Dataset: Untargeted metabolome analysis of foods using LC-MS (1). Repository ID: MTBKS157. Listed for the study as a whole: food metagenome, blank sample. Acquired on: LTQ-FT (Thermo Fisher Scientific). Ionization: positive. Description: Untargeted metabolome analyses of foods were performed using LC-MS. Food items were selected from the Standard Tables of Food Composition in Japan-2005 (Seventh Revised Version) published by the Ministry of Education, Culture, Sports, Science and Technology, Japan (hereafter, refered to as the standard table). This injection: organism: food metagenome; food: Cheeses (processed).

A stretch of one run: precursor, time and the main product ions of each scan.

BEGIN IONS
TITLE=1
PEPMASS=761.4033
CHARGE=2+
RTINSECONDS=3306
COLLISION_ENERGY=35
461.5054 5
471.4382 22
521.3122 15
602.6953 8
614.1531 43
730.3201 100
732.4734 12
733.5918 19
1017.7691 85
1394.6703 15
END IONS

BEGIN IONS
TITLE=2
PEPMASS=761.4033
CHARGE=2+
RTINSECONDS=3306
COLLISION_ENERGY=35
491.1802 2
617.4600 3
698.2202 2
699.3904 7
716.3955 100
735.4057 4
770.5286 2
787.4366 3
806.3979 72
807.5009 3
1052.4482 4
END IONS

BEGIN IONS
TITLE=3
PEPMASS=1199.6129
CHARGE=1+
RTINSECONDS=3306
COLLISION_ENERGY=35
471.3814 5
491.2603 19
542.1888 3
570.3435 12
641.4425 5
681.2502 3
709.4210 25
710.5050 7
735.3829 100
736.4053 26
806.3794 30
807.3629 9
905.4569 8
935.3818 17
936.4821 4
1034.4506 65
1035.4736 29
1181.5276 7
END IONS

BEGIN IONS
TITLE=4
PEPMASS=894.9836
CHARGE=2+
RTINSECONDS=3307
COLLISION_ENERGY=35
382.0574 7
452.1077 27
631.5811 8
695.4656 18
781.4119 12
793.5867 15
812.0833 19
828.6861 32
847.7019 6
851.2097 11
852.1876 8
886.3401 23
1363.3523 6
1487.0181 17
1695.4469 6
1770.8990 7
1779.6830 47
1787.6449 100
END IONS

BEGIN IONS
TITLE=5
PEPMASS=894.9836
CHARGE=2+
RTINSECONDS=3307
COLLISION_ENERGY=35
366.4139 15
598.1603 14
627.9725 27
682.7460 32
715.2652 23
762.8342 53
769.2855 14
775.4882 13
806.2152 23
813.1456 46
819.8640 100
876.7060 30
983.4905 59
1060.1506 16
1257.8577 20
1714.7648 16
1740.5687 16
1752.0031 99
END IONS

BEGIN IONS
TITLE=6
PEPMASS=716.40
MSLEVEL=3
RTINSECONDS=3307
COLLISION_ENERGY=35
490.0338 19
569.3959 4
587.5432 13
647.1818 8
671.6871 19
699.3047 100
END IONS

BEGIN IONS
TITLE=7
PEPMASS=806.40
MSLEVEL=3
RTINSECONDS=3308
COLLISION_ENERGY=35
298.3313 4
326.1658 18
376.3475 3
443.6568 34
452.8292 7
491.3719 100
538.3381 16
542.0962 30
572.1868 17
638.4474 30
641.3615 95
673.6109 7
735.4735 22
END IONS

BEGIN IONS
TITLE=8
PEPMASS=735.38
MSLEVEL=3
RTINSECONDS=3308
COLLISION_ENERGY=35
227.2018 7
265.3016 2
326.1450 27
425.3735 9
453.0575 4
471.3297 18
491.3574 100
542.4368 8
552.2565 4
570.3852 83
638.5762 6
717.3842 5
END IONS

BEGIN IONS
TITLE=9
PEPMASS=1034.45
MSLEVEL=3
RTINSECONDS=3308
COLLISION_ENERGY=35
326.2317 17
453.1349 16
570.3225 29
709.4888 26
719.4342 16
770.1622 18
790.3978 76
808.5699 18
864.4418 37
887.5850 22
892.4662 21
917.3545 20
935.6183 57
937.6891 17
963.5493 74
998.6874 20
1006.4773 76
1016.5045 100
END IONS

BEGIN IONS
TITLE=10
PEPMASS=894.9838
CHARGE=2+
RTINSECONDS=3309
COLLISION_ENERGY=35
426.4605 39
537.0854 34
571.2246 31
669.5120 25
712.5549 28
713.2567 38
721.7689 33
737.5764 100
748.7245 46
806.5978 30
851.5850 64
869.2380 55
951.2287 65
983.5151 99
1052.7366 33
1157.5785 69
1185.6262 28
1781.9309 27
END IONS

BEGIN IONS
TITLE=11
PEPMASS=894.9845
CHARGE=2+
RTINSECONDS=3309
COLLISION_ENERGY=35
258.9639 27
554.5554 25
626.7885 25
683.6100 55
762.2292 77
773.2592 25
797.3011 27
812.3483 100
813.6731 52
844.2342 62
876.9167 57
938.0908 79
978.5731 67
979.4256 25
1026.3215 32
1078.7283 58
1268.6749 27
1785.4250 68
END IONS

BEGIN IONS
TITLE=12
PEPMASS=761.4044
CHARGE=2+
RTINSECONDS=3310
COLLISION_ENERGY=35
356.4516 53
422.3148 44
425.1246 86
642.3043 35
648.4990 47
718.2200 27
727.3621 63
744.5034 45
806.7282 19
831.2958 31
833.0794 49
905.2561 47
985.6414 91
1318.7438 95
1324.4733 31
1365.8927 100
END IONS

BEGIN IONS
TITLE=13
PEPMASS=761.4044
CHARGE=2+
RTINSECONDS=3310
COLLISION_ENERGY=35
578.1111 2
613.1505 3
653.4687 3
666.6368 3
696.0419 9
698.4486 3
699.3448 4
711.8206 3
716.3550 100
717.4580 4
718.3120 3
752.0693 3
787.5460 4
806.5231 95
851.0822 3
856.7150 3
1002.7947 4
1017.2964 4
END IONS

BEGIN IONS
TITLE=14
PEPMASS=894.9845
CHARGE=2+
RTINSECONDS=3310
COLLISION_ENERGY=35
735.3724 23
737.4643 41
738.1871 17
768.5995 13
806.3299 62
807.0872 43
807.7972 17
923.1135 15
983.5118 100
984.5811 90
1052.5621 24
1053.4016 30
1054.4760 17
1055.5852 26
1207.9768 19
1299.5514 20
1393.8326 14
1762.6271 13
END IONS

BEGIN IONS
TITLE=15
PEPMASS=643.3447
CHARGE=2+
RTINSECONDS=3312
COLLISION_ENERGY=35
230.1870 11
285.0846 11
448.1570 25
501.3724 5
545.2213 2
594.3453 7
609.3233 9
692.2840 5
741.4603 3
772.4699 5
838.5131 100
1001.5842 19
1055.8459 9
1056.4753 42
END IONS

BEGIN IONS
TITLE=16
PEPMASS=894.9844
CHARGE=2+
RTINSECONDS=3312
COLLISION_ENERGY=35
485.2128 19
647.7559 14
784.2256 20
806.2900 11
810.3813 19
860.3041 16
872.4828 26
878.1431 40
924.7538 9
928.8029 10
930.7834 100
998.6482 23
1046.2021 17
1076.9482 11
1127.9691 20
1176.9966 13
1387.4929 14
1767.0409 9
END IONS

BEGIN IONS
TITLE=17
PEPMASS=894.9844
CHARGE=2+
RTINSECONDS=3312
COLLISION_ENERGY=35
348.4367 34
651.5107 40
668.5102 28
719.2003 28
737.2352 31
744.4877 49
796.4634 24
867.5611 57
873.3824 65
878.0949 100
879.3358 47
983.5755 92
1054.6377 25
1104.6722 87
1108.2610 68
1242.7183 25
1694.2468 46
1700.4670 27
END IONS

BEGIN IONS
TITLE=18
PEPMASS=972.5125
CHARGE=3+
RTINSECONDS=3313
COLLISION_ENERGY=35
1049.1666 3
1801.3727 3
1898.5652 6
1908.3469 2
1917.4078 11
1920.8226 4
1922.1095 39
1923.4481 22
1924.2167 4
1955.6320 6
1962.5403 15
1973.9843 7
1979.2015 8
1992.6622 12
1994.5266 45
1995.9558 100
1997.0865 2
1998.6759 26
END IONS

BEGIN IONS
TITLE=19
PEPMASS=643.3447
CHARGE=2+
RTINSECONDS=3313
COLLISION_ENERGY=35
230.1503 12
285.0510 11
419.7261 3
448.0959 28
449.2269 3
501.3465 4
545.2871 3
594.5058 8
609.3509 12
692.1954 7
741.4521 3
772.3561 6
838.4622 100
839.4666 16
1001.4831 19
1002.6230 5
1056.2889 56
1057.3518 12
END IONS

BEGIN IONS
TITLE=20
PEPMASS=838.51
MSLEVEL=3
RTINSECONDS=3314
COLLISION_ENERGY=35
365.1799 11
577.2519 15
581.5466 3
594.3292 100
609.5714 40
706.5721 2
820.5989 7
821.4883 19
END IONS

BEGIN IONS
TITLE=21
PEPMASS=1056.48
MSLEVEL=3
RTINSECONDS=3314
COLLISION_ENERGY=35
576.3447 15
627.7990 58
692.2986 100
784.5806 59
794.7329 26
812.5449 18
865.4055 62
1038.6990 25
END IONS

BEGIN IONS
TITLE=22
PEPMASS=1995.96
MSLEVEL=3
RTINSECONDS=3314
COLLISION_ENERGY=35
1700.2263 4
1786.5620 5
1840.1523 4
1888.1929 4
1899.9893 12
1936.2024 21
1944.8447 16
1949.1443 21
1957.8596 62
1960.0371 100
1962.5625 9
1967.9426 17
1970.9021 6
1975.6167 51
1979.2170 45
1982.3982 5
1985.3567 13
1990.5503 4
END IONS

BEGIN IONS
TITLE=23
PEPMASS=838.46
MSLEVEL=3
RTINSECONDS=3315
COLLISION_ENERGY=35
337.3132 6
365.2960 16
577.5096 11
594.4213 100
609.4405 25
706.4393 2
724.6186 2
741.4047 4
821.4051 19
END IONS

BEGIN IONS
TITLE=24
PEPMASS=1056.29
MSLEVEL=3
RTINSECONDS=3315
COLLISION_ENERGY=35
513.7632 14
609.4802 39
784.6584 33
812.5405 100
889.5922 38
1028.4674 46
1038.6604 92
END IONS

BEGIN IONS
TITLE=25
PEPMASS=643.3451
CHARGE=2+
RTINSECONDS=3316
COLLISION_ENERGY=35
230.1891 8
285.0929 9
448.1458 26
501.3247 6
545.2846 2
550.8712 2
594.4128 7
609.4991 10
692.3037 5
741.5721 2
772.4854 4
838.5689 100
1001.5984 20
1056.4010 52
END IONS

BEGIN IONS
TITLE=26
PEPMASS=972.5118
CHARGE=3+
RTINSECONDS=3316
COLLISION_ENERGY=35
1834.8468 13
1844.0321 8
1896.9496 6
1951.2120 100
1962.1144 9
1963.1907 6
1969.8796 36
1970.9293 3
1972.9323 6
1975.4539 5
1976.2848 63
1978.1820 10
1982.9963 3
1986.1785 8
1990.5641 6
1997.0404 3
1997.7758 38
1998.9330 6
END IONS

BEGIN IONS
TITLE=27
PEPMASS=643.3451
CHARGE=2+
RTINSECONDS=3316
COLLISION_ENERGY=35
230.1912 11
285.1597 10
448.1364 26
501.2641 5
545.1052 2
594.3805 6
609.4697 12
692.1866 7
741.4879 2
772.3936 4
838.4616 100
839.5858 14
1001.5005 14
1002.6065 2
1056.3459 45
1057.3932 9
END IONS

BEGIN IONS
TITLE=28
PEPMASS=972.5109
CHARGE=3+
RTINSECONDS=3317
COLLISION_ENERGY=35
798.1759 6
827.3798 27
908.2609 7
922.8785 28
929.9433 22
1032.6154 21
1045.1165 7
1057.6100 26
1271.1155 11
1484.7949 5
1914.9108 49
1949.7006 7
1965.3312 8
1970.9701 6
1972.7913 13
1981.6569 100
1989.5922 9
1997.6798 10
END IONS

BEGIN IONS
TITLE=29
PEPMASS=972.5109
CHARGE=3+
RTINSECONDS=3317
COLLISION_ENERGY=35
1879.1439 5
1883.4598 5
1893.5397 12
1900.6039 57
1918.7704 8
1926.4738 82
1936.2709 12
1937.7269 7
1950.5511 6
1961.7965 9
1968.4244 100
1976.6433 10
1979.1803 31
1983.4877 55
1988.7452 20
1992.7477 5
1993.6511 10
1995.1156 11
END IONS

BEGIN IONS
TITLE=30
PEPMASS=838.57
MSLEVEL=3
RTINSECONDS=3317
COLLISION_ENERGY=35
337.3595 6
365.2527 12
577.2907 14
581.5327 3
591.5909 3
594.3533 100
609.5073 31
741.2789 3
820.6013 5
821.5577 22
END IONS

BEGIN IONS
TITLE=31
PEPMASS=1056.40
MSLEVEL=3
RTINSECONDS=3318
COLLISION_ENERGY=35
609.4062 66
627.0656 19
633.3712 100
649.4042 65
691.9577 97
909.6985 64
END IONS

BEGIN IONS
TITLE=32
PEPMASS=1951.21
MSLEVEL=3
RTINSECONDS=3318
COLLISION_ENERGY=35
1278.1765 11
1791.0508 20
1801.5305 13
1817.3252 7
1839.2766 26
1851.2324 5
1861.0186 12
1873.5652 20
1875.4990 19
1876.3110 13
1879.5942 34
1895.2671 5
1927.1411 4
1930.1472 26
1935.2244 9
1940.7844 74
1947.2336 56
1948.1235 100
END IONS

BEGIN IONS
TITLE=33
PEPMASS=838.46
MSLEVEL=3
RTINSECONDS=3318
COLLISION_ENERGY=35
337.2246 4
365.3124 11
577.4948 11
581.4752 3
594.3753 100
609.4039 25
741.5425 5
820.7993 7
821.4906 20
END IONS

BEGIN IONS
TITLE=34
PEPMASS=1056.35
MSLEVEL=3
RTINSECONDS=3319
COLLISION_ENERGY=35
365.2241 49
368.4634 10
517.4515 16
562.4842 27
567.8560 18
914.2936 42
1028.5739 100
1038.5969 73
END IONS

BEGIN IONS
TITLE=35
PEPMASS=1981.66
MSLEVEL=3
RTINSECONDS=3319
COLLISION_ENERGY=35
1865.6755 19
1869.4001 4
1875.4587 9
1881.0781 7
1883.1592 8
1937.1423 13
1938.4519 100
1942.3562 10
1946.9470 13
1948.1575 12
1953.8560 9
1957.8320 9
1961.9097 12
1963.6863 20
1966.3352 36
1969.3650 56
1970.7256 18
1979.5393 7
END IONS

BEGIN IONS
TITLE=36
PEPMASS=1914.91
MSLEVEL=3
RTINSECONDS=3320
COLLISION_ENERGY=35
1184.1516 4
1704.0942 4
1725.6750 5
1799.1128 3
1802.9937 6
1814.2410 34
1819.9502 9
1840.8430 49
1877.6560 11
1882.6584 4
1884.8345 27
1899.3669 8
1902.0776 5
1904.5024 100
END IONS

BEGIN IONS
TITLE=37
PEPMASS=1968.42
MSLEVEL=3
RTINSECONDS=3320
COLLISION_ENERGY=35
1655.0076 8
1724.4812 6
1761.8655 10
1849.7087 10
1850.5757 8
1884.0542 20
1885.5659 20
1901.6853 8
1918.4514 10
1919.8816 20
1929.2209 7
1937.9353 6
1945.5447 27
1948.0469 27
1949.8416 100
1954.1780 16
1954.7888 6
1962.5793 11
END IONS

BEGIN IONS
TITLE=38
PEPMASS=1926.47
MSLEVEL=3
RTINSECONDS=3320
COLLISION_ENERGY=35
1691.6089 17
1722.6704 11
1788.4102 14
1793.2158 77
1813.4766 12
1841.1631 38
1848.6462 26
1859.8374 51
1871.1462 92
1871.7639 44
1879.1670 19
1881.0588 100
1906.6433 69
1910.2566 23
1911.6765 24
1916.0762 77
1920.3223 47
1924.2180 42
END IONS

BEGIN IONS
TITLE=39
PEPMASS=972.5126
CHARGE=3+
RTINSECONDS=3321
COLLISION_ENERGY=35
958.6904 3
1870.7826 2
1919.2297 2
1928.5544 7
1932.8051 2
1934.4319 12
1950.2526 4
1955.3572 4
1960.7234 5
1962.6707 7
1964.6428 2
1967.3567 3
1968.1117 8
1977.7809 6
1984.0980 2
1987.2620 100
1993.7731 11
1995.8551 4
END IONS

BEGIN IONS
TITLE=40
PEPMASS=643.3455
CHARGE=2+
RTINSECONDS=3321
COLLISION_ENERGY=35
230.1983 11
285.0156 10
419.9200 3
448.0800 29
501.2494 4
545.4066 3
594.3316 7
609.4235 10
692.1619 7
741.4430 4
772.5180 4
838.5291 100
1001.4299 16
1056.3081 54
END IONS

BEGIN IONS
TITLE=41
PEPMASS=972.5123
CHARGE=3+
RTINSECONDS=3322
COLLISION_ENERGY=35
1033.9900 4
1756.5564 7
1818.8459 27
1847.6213 3
1947.5573 9
1950.4086 32
1955.5491 6
1968.0646 10
1968.7689 7
1970.0382 8
1974.7507 18
1975.8314 19
1982.0111 9
1984.2731 6
1987.4279 100
1989.2009 24
1990.5238 25
1991.3336 100
END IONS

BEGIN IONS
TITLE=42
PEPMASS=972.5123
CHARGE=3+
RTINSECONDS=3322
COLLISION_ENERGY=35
1400.9017 10
1895.6903 14
1913.8582 20
1920.6570 17
1929.9998 22
1950.0404 100
1950.9503 10
1958.7345 10
1963.0348 61
1969.1024 10
1970.0162 40
1978.5673 60
1982.4982 13
1983.2390 10
1985.3385 95
1996.5007 13
1997.6383 10
1999.5071 79
END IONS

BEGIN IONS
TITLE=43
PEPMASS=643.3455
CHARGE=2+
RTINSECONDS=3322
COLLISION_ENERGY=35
230.1054 11
285.0073 11
419.8380 3
448.0922 27
501.4140 4
545.2148 3
550.8873 2
594.5078 5
609.4328 9
692.1240 4
741.5451 2
772.3886 4
838.4415 100
839.5224 11
1001.5620 16
1002.6326 3
1056.3369 56
1057.4618 9
END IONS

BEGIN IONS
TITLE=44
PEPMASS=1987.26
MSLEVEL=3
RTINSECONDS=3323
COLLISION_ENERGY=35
1802.3862 12
1828.1060 42
1844.5056 15
1850.8730 66
1860.8921 10
1898.0435 21
1920.3611 18
1921.5967 37
1922.8240 37
1941.9043 22
1947.1111 56
1954.0969 38
1955.8777 29
1956.8350 74
1967.6443 63
1976.6345 11
1981.0308 38
1984.4385 100
END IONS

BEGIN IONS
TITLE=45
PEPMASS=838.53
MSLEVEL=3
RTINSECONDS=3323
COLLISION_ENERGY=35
251.3930 2
337.1625 7
365.2597 14
440.3005 4
577.4435 18
581.4727 3
591.4797 3
594.4364 100
609.3943 31
820.5654 5
821.6092 15
END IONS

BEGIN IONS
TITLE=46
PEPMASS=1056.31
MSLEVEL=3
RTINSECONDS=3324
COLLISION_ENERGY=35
365.0023 35
773.1078 69
794.7706 52
802.9792 16
810.3718 100
812.4546 37
889.5039 89
1028.8569 34
END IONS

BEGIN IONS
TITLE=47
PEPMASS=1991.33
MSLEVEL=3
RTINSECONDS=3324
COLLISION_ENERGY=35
1817.4492 23
1847.2778 84
1865.0798 14
1891.2571 19
1906.8989 22
1912.4104 41
1915.8855 45
1918.1440 44
1927.2793 19
1931.1472 30
1933.5193 39
1947.0332 25
1949.2471 32
1952.8928 23
1959.5266 13
1984.3806 15
1986.2478 100
1987.1484 24
END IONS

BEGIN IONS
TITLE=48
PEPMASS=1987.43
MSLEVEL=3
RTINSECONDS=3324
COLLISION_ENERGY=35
1826.5259 4
1852.3423 4
1885.7473 2
1891.8892 5
1913.6953 6
1933.0076 16
1944.1531 2
1951.6921 6
1954.7087 39
1974.0073 68
1984.0886 100
END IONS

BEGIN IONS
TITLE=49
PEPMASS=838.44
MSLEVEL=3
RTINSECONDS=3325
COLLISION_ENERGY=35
337.2284 5
365.1990 10
577.3744 14
581.4896 4
594.5334 100
609.3375 24
741.4808 4
820.5182 2
821.5137 17
END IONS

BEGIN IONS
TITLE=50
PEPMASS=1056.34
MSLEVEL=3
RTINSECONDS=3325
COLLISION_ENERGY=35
286.7130 33
365.2684 55
627.3885 22
658.4725 18
666.4802 20
772.5384 50
795.0490 100
800.6289 44
1028.6473 34
1038.2665 30
END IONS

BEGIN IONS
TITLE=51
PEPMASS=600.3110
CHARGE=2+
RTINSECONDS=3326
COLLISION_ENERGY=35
246.9503 10
313.2032 14
318.2175 13
412.1860 5
465.2549 3
517.6974 13
541.4466 4
562.3581 98
638.4182 100
709.3165 4
735.4487 5
788.4888 17
882.5318 49
887.5059 72
935.4346 3
1033.8959 3
1034.5575 65
1082.4698 4
END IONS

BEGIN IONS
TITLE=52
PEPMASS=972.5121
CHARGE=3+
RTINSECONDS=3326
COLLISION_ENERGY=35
1738.1615 10
1910.0941 35
1912.7776 15
1923.0813 86
1928.7875 89
1940.2932 20
1941.5895 18
1945.0619 25
1947.5143 20
1959.2620 22
1961.8134 20
1976.2145 100
1977.5099 31
1978.8041 18
1980.8251 15
1983.8370 35
1985.0006 23
1986.6449 21
END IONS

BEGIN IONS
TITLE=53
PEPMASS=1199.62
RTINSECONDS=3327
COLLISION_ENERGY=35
570.3680 9
638.3384 23
641.4603 3
643.4222 2
717.4759 11
735.3497 6
788.4506 8
790.3908 3
859.5055 2
864.4109 2
869.4821 2
882.4513 100
887.4391 40
953.5503 44
1006.5840 3
1016.5696 2
1034.5115 55
1181.5751 5
END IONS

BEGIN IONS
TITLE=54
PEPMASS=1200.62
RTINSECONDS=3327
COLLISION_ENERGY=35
473.2424 4
570.3224 9
638.3213 25
639.3549 5
717.4398 10
735.4553 3
788.3924 7
859.4036 3
869.4641 4
882.4218 100
883.5100 27
887.4362 51
888.4601 11
953.4816 43
954.5658 14
1034.4917 53
1035.5938 14
1181.4801 4
END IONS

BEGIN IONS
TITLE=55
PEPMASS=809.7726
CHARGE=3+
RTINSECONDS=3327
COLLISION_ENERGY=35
455.3487 7
583.4848 19
679.1282 7
713.4539 8
781.4025 12
792.4713 60
793.5982 8
1926.8544 100
1936.3372 27
1954.5555 8
1956.2350 7
1970.7184 49
1975.1746 16
1977.3615 8
1984.7913 12
1988.8005 7
1994.0328 16
1994.7375 82
END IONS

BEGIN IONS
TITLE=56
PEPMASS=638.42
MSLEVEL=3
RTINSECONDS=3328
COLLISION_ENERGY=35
198.8737 3
219.1946 6
227.1635 34
228.9233 3
247.0262 7
260.5622 3
326.2551 71
358.3441 3
372.1965 5
374.1368 3
410.2484 3
412.0750 10
445.4070 25
455.3522 5
473.3428 100
491.2952 5
592.4761 4
620.3460 21
END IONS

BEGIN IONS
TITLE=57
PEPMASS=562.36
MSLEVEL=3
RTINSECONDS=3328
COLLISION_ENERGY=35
244.8071 3
262.2779 3
316.1001 7
349.1083 4
387.2505 3
392.1237 10
415.2354 6
420.2833 8
443.3223 3
463.3309 14
465.2498 5
475.2757 4
491.2878 34
493.4746 6
517.3125 18
533.8103 2
534.4143 100
544.4048 9
END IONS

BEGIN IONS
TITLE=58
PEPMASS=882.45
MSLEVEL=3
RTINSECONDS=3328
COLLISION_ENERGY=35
326.1816 11
374.3350 3
425.3690 7
452.9582 3
471.2862 10
473.4202 11
542.3615 9
552.5269 6
570.4115 45
600.2679 5
638.3508 100
681.8951 2
689.4316 12
699.6318 8
717.4854 96
785.6672 4
846.6526 3
864.4391 11
END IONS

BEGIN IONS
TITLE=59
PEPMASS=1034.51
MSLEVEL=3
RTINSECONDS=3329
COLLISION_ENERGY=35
425.0909 12
471.2878 12
570.2916 20
691.3171 14
709.2585 21
717.4792 17
719.4937 49
762.4218 13
790.3519 75
808.3580 47
864.3395 23
887.6512 14
889.2670 13
892.5500 22
935.5732 23
963.4663 24
1006.4966 100
1016.4907 58
END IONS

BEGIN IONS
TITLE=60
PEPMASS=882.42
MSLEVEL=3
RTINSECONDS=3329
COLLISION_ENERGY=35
326.1512 21
425.4501 5
453.0355 4
471.2090 17
473.2669 16
542.4392 11
552.4517 6
570.4106 48
575.4141 4
592.3659 4
602.4514 10
638.3658 88
689.2272 5
699.4726 8
717.4131 100
785.4438 6
836.5889 3
864.3832 8
END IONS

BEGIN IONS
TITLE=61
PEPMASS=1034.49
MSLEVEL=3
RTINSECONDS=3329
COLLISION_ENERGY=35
425.2324 10
471.3432 15
620.3812 10
709.5296 13
717.4113 19
719.4293 43
740.5620 10
772.4725 13
790.4987 53
864.1250 16
864.7814 15
892.3937 27
935.4767 31
937.5126 9
963.4397 25
989.5298 11
1006.4288 100
1016.5342 77
END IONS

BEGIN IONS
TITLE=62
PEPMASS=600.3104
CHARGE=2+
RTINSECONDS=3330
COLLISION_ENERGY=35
219.0943 3
247.1254 8
313.1873 16
318.1663 8
412.2367 4
517.7299 9
541.5123 5
562.3210 100
638.3541 100
659.3394 3
785.4265 4
788.3514 15
882.4337 39
886.9144 3
887.5478 58
1034.0254 3
1034.6293 59
1082.4496 3
END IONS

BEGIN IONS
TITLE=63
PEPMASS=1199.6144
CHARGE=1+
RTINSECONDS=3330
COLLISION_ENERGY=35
471.2914 3
570.3791 8
638.3605 23
641.4740 3
643.3500 4
717.4905 7
788.5339 7
790.4613 2
859.4669 4
864.6621 2
869.4858 3
882.4935 100
887.4238 43
953.5200 46
1006.4106 2
1034.4297 46
1181.5742 8
END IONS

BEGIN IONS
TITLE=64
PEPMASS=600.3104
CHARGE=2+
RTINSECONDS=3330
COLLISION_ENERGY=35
247.1430 5
313.2152 13
318.2505 7
412.1717 4
517.8782 12
562.2966 100
563.3092 17
638.3459 90
639.3889 17
788.4572 13
789.4520 5
882.4941 30
883.6039 8
887.4800 58
888.5491 18
953.5596 4
1034.4761 49
1035.4672 14
END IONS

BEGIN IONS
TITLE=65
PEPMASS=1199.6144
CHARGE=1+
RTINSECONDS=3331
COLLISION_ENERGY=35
473.3207 3
570.3275 9
638.3530 26
639.4108 4
717.3848 11
788.3889 9
790.4521 3
859.4215 3
882.4633 100
883.4916 21
887.4056 51
888.5538 11
953.4855 45
954.4519 12
1034.4463 53
1035.5708 13
1181.5626 4
1182.6510 3
END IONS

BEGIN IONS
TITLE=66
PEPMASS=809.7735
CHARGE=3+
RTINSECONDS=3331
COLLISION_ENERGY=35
583.4637 12
791.4168 8
792.5063 100
793.5516 17
1886.0116 66
1897.5453 15
1909.5206 20
1911.7628 10
1939.3231 20
1943.1083 40
1966.7308 16
1975.7771 16
1976.8997 25
1982.0100 13
1984.8079 35
1985.7717 14
1986.9005 61
1999.8123 39
END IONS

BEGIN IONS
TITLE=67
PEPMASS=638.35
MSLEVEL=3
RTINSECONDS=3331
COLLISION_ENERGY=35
219.0830 5
227.1105 22
245.1807 6
246.9121 11
313.3333 2
326.1693 66
374.3367 5
412.0927 6
445.2885 38
455.2036 4
473.2115 100
592.3229 4
602.4803 2
620.4226 17
END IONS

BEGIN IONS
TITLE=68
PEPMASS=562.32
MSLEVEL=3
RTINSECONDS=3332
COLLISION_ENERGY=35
245.1478 6
262.2477 2
295.1098 3
316.2419 2
349.2249 7
387.3566 2
392.3106 11
415.2753 6
420.2466 16
443.3241 6
463.2670 12
465.0571 2
475.2782 4
491.2333 28
493.3249 3
517.3283 15
534.3163 100
544.4272 19
END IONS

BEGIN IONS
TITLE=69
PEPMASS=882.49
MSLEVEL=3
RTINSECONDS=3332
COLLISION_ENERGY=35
326.1387 18
425.3242 11
428.4244 4
453.2888 5
471.2551 14
473.2139 18
542.3545 10
552.3354 4
570.3928 46
600.2367 7
602.3383 3
620.3599 5
638.3315 78
689.4937 7
699.4266 6
717.3598 100
785.5569 4
864.5030 10
END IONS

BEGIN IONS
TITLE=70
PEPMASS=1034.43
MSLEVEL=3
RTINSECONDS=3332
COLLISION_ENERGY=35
552.5168 7
570.3898 15
620.3419 10
641.2471 11
691.5259 10
709.3646 16
717.3875 13
719.6218 12
740.4604 13
762.4987 7
772.3754 17
790.4591 32
808.4161 11
864.5219 23
935.5027 22
963.4534 24
1006.5903 100
1016.6553 55
END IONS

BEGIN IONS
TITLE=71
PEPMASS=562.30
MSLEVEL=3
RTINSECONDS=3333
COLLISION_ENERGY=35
217.0005 4
245.0110 5
262.1947 7
316.1810 5
318.1695 3
349.2213 10
364.2278 3
392.2052 16
415.2357 10
420.1780 10
463.2585 26
475.3771 4
489.3051 4
491.3574 28
493.3439 5
517.3101 11
534.4042 100
544.4023 15
END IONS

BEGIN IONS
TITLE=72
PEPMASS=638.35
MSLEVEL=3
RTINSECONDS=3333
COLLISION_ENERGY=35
198.9681 4
227.0816 19
247.0798 15
297.9464 3
313.0724 3
326.2036 54
374.1407 6
404.1277 2
412.2099 15
445.2344 42
473.3441 100
491.5116 2
541.4187 2
592.5803 3
602.2166 2
620.3284 9
END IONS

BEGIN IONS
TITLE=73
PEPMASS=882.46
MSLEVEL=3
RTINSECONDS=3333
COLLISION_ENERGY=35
326.1889 13
425.1985 6
428.1671 3
471.3848 13
473.0125 14
473.7012 5
542.4979 13
552.3934 2
570.3562 46
592.4224 2
600.6094 2
620.4296 2
638.4150 68
681.4513 2
689.5455 8
699.4461 2
717.4511 100
864.5186 11
END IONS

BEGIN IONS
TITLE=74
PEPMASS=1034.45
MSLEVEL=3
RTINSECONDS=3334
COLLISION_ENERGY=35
425.2223 19
471.2501 16
570.4615 22
623.2400 11
641.3533 19
709.5974 31
717.1735 19
719.4383 16
790.3617 100
808.3838 22
864.3594 44
892.5825 12
917.4641 18
935.4347 27
963.4844 33
989.5315 24
1006.6302 58
1016.6140 50
END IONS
